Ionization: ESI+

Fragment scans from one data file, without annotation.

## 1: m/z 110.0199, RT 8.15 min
- ABUNDANT [above 30% of base peak]: 77.999 87.004 110.020
- LESS ABUNDANT [5-30%]: 42.034
- LOW ABUNDANCE [below 5%]: 90.008 99.013

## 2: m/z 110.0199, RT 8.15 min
- ABUNDANT [above 30% of base peak]: 77.999 87.004 110.020
- LESS ABUNDANT [5-30%]: 42.034 68.993 99.013
- LOW ABUNDANCE [below 5%]: 90.008

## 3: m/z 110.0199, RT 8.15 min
- ABUNDANT [above 30% of base peak]: 77.999 87.004 110.020
- LESS ABUNDANT [5-30%]: 42.034 90.008
- LOW ABUNDANCE [below 5%]: 99.013

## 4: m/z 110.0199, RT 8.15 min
- ABUNDANT [above 30% of base peak]: 77.999 87.004 110.020
- LESS ABUNDANT [5-30%]: 42.034
- LOW ABUNDANCE [below 5%]: 68.993 90.008 99.013

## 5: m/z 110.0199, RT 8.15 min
- ABUNDANT [above 30% of base peak]: 77.999 87.004 110.020
- LESS ABUNDANT [5-30%]: 42.034 99.014
- LOW ABUNDANCE [below 5%]: 88.004 90.008 98.014

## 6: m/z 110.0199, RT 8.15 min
- ABUNDANT [above 30% of base peak]: 77.999 87.004 110.020
- LESS ABUNDANT [5-30%]: 42.034
- LOW ABUNDANCE [below 5%]: 88.004 99.013

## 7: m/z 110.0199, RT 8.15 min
- ABUNDANT [above 30% of base peak]: 77.999 87.004 110.020
- LESS ABUNDANT [5-30%]: 42.034
- LOW ABUNDANCE [below 5%]: 68.993 99.013

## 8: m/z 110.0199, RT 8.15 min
- ABUNDANT [above 30% of base peak]: 77.999 87.004 110.020
- LESS ABUNDANT [5-30%]: 42.034
- LOW ABUNDANCE [below 5%]: 68.993 90.008 99.013

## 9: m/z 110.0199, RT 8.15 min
- ABUNDANT [above 30% of base peak]: 77.999 87.004 110.020
- LESS ABUNDANT [5-30%]: 42.034
- LOW ABUNDANCE [below 5%]: 88.004 99.013

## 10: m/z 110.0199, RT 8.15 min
- ABUNDANT [above 30% of base peak]: 77.999 87.004 110.020
- LESS ABUNDANT [5-30%]: 42.034 99.013

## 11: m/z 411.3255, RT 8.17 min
- ABUNDANT [above 30% of base peak]: 69.070 411.326

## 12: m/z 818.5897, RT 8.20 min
- ABUNDANT [above 30% of base peak]: 184.073 818.583
- LESS ABUNDANT [5-30%]: 86.096 547.472

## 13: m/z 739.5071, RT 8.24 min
- ABUNDANT [above 30% of base peak]: 739.507
- LESS ABUNDANT [5-30%]: 164.008

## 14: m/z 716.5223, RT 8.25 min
- ABUNDANT [above 30% of base peak]: 716.522

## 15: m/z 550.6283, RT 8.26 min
- ABUNDANT [above 30% of base peak]: 550.629

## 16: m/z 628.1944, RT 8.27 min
- ABUNDANT [above 30% of base peak]: 628.194

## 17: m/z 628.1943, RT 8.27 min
- ABUNDANT [above 30% of base peak]: 371.101

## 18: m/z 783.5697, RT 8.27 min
- ABUNDANT [above 30% of base peak]: 782.566 783.570

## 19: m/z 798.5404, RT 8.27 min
- ABUNDANT [above 30% of base peak]: 798.540

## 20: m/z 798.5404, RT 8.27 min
- ABUNDANT [above 30% of base peak]: 798.541
- LESS ABUNDANT [5-30%]: 739.467

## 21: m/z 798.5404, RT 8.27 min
- ABUNDANT [above 30% of base peak]: 798.540
- LESS ABUNDANT [5-30%]: 739.467

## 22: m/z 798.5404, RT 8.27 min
- ABUNDANT [above 30% of base peak]: 798.540
- LESS ABUNDANT [5-30%]: 739.467

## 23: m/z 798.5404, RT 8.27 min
- ABUNDANT [above 30% of base peak]: 798.541
- LESS ABUNDANT [5-30%]: 739.467

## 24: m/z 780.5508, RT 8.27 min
- ABUNDANT [above 30% of base peak]: 721.477 780.551

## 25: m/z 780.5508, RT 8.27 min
- ABUNDANT [above 30% of base peak]: 721.477 780.552

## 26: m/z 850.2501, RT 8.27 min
- ABUNDANT [above 30% of base peak]: 850.250

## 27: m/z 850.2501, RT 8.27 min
- ABUNDANT [above 30% of base peak]: 355.070

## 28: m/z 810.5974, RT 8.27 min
- ABUNDANT [above 30% of base peak]: 810.597

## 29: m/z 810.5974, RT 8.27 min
- ABUNDANT [above 30% of base peak]: 751.524 810.597
- LESS ABUNDANT [5-30%]: 86.096 146.982 627.532

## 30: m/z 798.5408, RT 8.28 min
- ABUNDANT [above 30% of base peak]: 798.540
- LESS ABUNDANT [5-30%]: 739.467

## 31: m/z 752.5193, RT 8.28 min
- ABUNDANT [above 30% of base peak]: 752.519

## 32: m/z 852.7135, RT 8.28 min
- ABUNDANT [above 30% of base peak]: 851.709 852.712

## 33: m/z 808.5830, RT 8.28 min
- ABUNDANT [above 30% of base peak]: 808.582

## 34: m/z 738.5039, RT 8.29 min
- ABUNDANT [above 30% of base peak]: 738.504

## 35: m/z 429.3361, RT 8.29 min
- ABUNDANT [above 30% of base peak]: 429.336

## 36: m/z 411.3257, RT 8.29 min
- ABUNDANT [above 30% of base peak]: 411.325

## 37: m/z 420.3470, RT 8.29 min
- ABUNDANT [above 30% of base peak]: 420.347

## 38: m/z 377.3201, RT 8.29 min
- ABUNDANT [above 30% of base peak]: 377.321

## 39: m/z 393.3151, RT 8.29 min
- ABUNDANT [above 30% of base peak]: 69.070 393.315
- LESS ABUNDANT [5-30%]: 251.180

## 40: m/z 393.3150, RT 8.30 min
- ABUNDANT [above 30% of base peak]: 69.070 393.314
- LESS ABUNDANT [5-30%]: 83.086

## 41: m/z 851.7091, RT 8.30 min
- ABUNDANT [above 30% of base peak]: 851.709

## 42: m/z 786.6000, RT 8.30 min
- ABUNDANT [above 30% of base peak]: 786.600

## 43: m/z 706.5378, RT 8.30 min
- ABUNDANT [above 30% of base peak]: 184.073 706.537

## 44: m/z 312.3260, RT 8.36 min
- ABUNDANT [above 30% of base peak]: 312.326

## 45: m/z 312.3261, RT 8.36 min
- ABUNDANT [above 30% of base peak]: 312.326

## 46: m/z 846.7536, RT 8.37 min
- ABUNDANT [above 30% of base peak]: 846.754

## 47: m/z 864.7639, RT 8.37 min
- ABUNDANT [above 30% of base peak]: 864.763

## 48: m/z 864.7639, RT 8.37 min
- ABUNDANT [above 30% of base peak]: 575.503

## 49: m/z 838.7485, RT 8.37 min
- ABUNDANT [above 30% of base peak]: 838.748

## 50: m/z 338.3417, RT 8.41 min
- ABUNDANT [above 30% of base peak]: 338.341

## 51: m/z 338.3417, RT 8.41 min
- ABUNDANT [above 30% of base peak]: 338.342

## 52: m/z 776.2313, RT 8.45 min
- ABUNDANT [above 30% of base peak]: 776.232

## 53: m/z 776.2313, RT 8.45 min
- ABUNDANT [above 30% of base peak]: 225.043 299.062 355.070

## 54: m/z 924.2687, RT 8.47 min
- ABUNDANT [above 30% of base peak]: 924.269

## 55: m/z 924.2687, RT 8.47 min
- ABUNDANT [above 30% of base peak]: 149.045 225.043 285.010 299.062 355.070 371.101 429.089
- LESS ABUNDANT [5-30%]: 114.073 268.978 359.028

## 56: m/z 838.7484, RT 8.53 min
- ABUNDANT [above 30% of base peak]: 838.748

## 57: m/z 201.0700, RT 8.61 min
- ABUNDANT [above 30% of base peak]: 201.070

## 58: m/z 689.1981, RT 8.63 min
- ABUNDANT [above 30% of base peak]: 684.203 685.204 686.202
- LESS ABUNDANT [5-30%]: 687.201

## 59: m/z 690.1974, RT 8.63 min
- ABUNDANT [above 30% of base peak]: 73.047 91.057

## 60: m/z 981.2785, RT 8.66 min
- ABUNDANT [above 30% of base peak]: 981.279

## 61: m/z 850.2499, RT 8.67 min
- ABUNDANT [above 30% of base peak]: 850.250

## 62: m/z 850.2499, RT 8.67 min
- ABUNDANT [above 30% of base peak]: 91.057 225.043 285.010 299.062 355.070 371.102 429.089
- LESS ABUNDANT [5-30%]: 114.073 149.045 268.978

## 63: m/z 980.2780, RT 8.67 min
- ABUNDANT [above 30% of base peak]: 299.062 355.070 429.089 980.277
- LESS ABUNDANT [5-30%]: 149.045 221.084 225.043 239.095 359.029 503.107

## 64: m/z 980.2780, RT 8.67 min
- ABUNDANT [above 30% of base peak]: 299.062 429.089 980.278
- LESS ABUNDANT [5-30%]: 221.085 225.043 239.095 281.051 355.070 359.028 503.107

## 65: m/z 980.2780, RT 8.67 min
- ABUNDANT [above 30% of base peak]: 299.062 429.089 980.277
- LESS ABUNDANT [5-30%]: 149.045 221.085 225.043 239.095 355.070 359.029 503.107

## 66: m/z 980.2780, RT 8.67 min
- ABUNDANT [above 30% of base peak]: 299.062 429.089 980.278
- LESS ABUNDANT [5-30%]: 149.045 221.085 225.043 239.095 355.070 359.029 503.108

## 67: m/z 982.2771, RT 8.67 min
- ABUNDANT [above 30% of base peak]: 980.278 982.277

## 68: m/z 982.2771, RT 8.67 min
- ABUNDANT [above 30% of base peak]: 982.275

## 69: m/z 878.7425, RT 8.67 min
- ABUNDANT [above 30% of base peak]: 878.742

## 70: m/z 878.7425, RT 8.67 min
- ABUNDANT [above 30% of base peak]: 547.472
- LESS ABUNDANT [5-30%]: 95.086 548.475 801.696 878.748
- LOW ABUNDANCE [below 5%]: 121.101

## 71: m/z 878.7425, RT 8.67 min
- ABUNDANT [above 30% of base peak]: 547.472
- LESS ABUNDANT [5-30%]: 548.475 801.695 878.748
- LOW ABUNDANCE [below 5%]: 95.086

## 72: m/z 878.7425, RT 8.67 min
- ABUNDANT [above 30% of base peak]: 547.472
- LESS ABUNDANT [5-30%]: 548.475 801.694 878.755
- LOW ABUNDANCE [below 5%]: 95.085 121.101 575.502

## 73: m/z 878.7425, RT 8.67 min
- ABUNDANT [above 30% of base peak]: 547.472
- LESS ABUNDANT [5-30%]: 548.475 801.697 878.749

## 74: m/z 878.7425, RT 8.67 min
- ABUNDANT [above 30% of base peak]: 547.472
- LESS ABUNDANT [5-30%]: 575.503 801.696

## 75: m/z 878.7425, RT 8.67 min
- ABUNDANT [above 30% of base peak]: 547.472

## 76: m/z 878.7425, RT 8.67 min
- ABUNDANT [above 30% of base peak]: 547.472
- LESS ABUNDANT [5-30%]: 878.747

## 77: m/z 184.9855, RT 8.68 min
- ABUNDANT [above 30% of base peak]: 161.970 184.986

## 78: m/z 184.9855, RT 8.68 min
- ABUNDANT [above 30% of base peak]: 161.970 184.986

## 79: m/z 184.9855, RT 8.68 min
- ABUNDANT [above 30% of base peak]: 161.970 184.986

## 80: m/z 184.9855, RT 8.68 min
- ABUNDANT [above 30% of base peak]: 161.970 184.986

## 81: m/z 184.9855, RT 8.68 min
- ABUNDANT [above 30% of base peak]: 161.970 184.986

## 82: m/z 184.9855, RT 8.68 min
- ABUNDANT [above 30% of base peak]: 184.986

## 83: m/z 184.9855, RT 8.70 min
- ABUNDANT [above 30% of base peak]: 161.970 184.986

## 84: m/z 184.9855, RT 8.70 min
- ABUNDANT [above 30% of base peak]: 161.970 184.986

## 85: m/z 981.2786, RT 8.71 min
- ABUNDANT [above 30% of base peak]: 980.278 981.279

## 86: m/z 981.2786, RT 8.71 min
- ABUNDANT [above 30% of base peak]: 981.277
- LESS ABUNDANT [5-30%]: 299.062

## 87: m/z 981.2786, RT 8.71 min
- ABUNDANT [above 30% of base peak]: 981.275

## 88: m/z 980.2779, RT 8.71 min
- ABUNDANT [above 30% of base peak]: 299.062 429.089 980.278
- LESS ABUNDANT [5-30%]: 149.045 221.085 225.043 239.095 355.070 359.028 503.108

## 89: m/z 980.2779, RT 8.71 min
- ABUNDANT [above 30% of base peak]: 299.062 429.089 980.278
- LESS ABUNDANT [5-30%]: 149.045 221.085 225.043 239.095 355.070 359.029 503.108

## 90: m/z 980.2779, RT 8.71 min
- ABUNDANT [above 30% of base peak]: 299.062 429.089 980.278
- LESS ABUNDANT [5-30%]: 149.045 221.085 225.043 239.095 355.070 359.029 503.107

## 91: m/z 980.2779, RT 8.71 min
- ABUNDANT [above 30% of base peak]: 299.062 429.089 980.278
- LESS ABUNDANT [5-30%]: 149.045 221.085 225.043 239.095 355.070 359.029 503.108

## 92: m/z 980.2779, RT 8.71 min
- ABUNDANT [above 30% of base peak]: 299.062 429.089 980.278
- LESS ABUNDANT [5-30%]: 149.045 221.085 225.043 239.095 355.070 359.028 503.107

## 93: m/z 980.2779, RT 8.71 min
- ABUNDANT [above 30% of base peak]: 299.062 355.070 429.089 980.278
- LESS ABUNDANT [5-30%]: 149.045 221.085 225.043 239.095 359.028 503.108

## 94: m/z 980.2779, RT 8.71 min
- ABUNDANT [above 30% of base peak]: 299.062 429.088 980.278
- LESS ABUNDANT [5-30%]: 149.045 221.084 225.043 239.095 355.070 359.028 503.107

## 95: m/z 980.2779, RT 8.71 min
- ABUNDANT [above 30% of base peak]: 299.062 355.070 429.089 980.278
- LESS ABUNDANT [5-30%]: 149.045 221.085 239.095 281.051 359.029 503.107

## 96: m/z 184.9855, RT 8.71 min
- ABUNDANT [above 30% of base peak]: 116.972

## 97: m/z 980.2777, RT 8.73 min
- ABUNDANT [above 30% of base peak]: 149.045 167.055 221.084 225.043 239.095 281.051 285.010 299.062 355.070 429.089

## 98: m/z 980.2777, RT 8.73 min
- ABUNDANT [above 30% of base peak]: 149.045 167.056 221.085 225.043 239.095 281.051 285.010 299.062 355.070 429.089

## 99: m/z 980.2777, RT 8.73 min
- ABUNDANT [above 30% of base peak]: 299.062

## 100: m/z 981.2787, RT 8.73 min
- ABUNDANT [above 30% of base peak]: 981.279
- LESS ABUNDANT [5-30%]: 299.062

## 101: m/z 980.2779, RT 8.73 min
- ABUNDANT [above 30% of base peak]: 299.062 429.089 980.278
- LESS ABUNDANT [5-30%]: 149.045 221.085 225.043 239.095 355.070 359.029 503.108

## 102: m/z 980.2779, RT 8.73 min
- ABUNDANT [above 30% of base peak]: 429.089 980.277
- LESS ABUNDANT [5-30%]: 149.045 221.085 239.095 281.051 299.062 355.070 359.028 503.107

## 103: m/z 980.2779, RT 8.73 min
- ABUNDANT [above 30% of base peak]: 299.062 429.089 980.278
- LESS ABUNDANT [5-30%]: 149.045 221.085 225.043 239.095 355.070 359.028 503.107

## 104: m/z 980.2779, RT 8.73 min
- ABUNDANT [above 30% of base peak]: 299.062 355.070 429.089 980.278
- LESS ABUNDANT [5-30%]: 149.045 221.085 225.043 239.095 359.028 503.107

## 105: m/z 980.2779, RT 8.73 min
- ABUNDANT [above 30% of base peak]: 299.062 429.089 980.277
- LESS ABUNDANT [5-30%]: 149.045 221.084 225.043 239.095 355.070 359.028 503.107

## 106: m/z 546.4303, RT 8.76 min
- ABUNDANT [above 30% of base peak]: 150.055 546.430

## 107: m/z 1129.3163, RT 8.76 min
- ABUNDANT [above 30% of base peak]: 1128.316 1129.316

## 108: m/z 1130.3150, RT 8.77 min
- ABUNDANT [above 30% of base peak]: 1128.316 1130.315

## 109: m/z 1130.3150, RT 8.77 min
- ABUNDANT [above 30% of base peak]: 149.045 167.055 221.084 225.043 239.095 299.062 355.070 356.070 357.068 429.088

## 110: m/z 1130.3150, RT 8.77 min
- ABUNDANT [above 30% of base peak]: 149.045 167.055 221.084 225.043 239.095 285.008 299.062 355.070 357.068 429.088

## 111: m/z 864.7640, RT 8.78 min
- ABUNDANT [above 30% of base peak]: 864.764

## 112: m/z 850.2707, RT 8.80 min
- ABUNDANT [above 30% of base peak]: 848.271 850.270

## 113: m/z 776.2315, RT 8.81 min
- ABUNDANT [above 30% of base peak]: 776.232

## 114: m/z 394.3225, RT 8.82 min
- ABUNDANT [above 30% of base peak]: 394.319

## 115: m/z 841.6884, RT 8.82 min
- ABUNDANT [above 30% of base peak]: 841.688

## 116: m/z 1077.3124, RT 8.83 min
- ABUNDANT [above 30% of base peak]: 1072.307 1073.308 1074.307 1075.306
- LESS ABUNDANT [5-30%]: 1077.312

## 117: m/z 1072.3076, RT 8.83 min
- ABUNDANT [above 30% of base peak]: 149.045 225.043 285.010 299.062 355.070 371.101 429.089
- LESS ABUNDANT [5-30%]: 268.978 281.051 359.029

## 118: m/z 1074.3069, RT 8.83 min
- ABUNDANT [above 30% of base peak]: 1072.308 1074.307
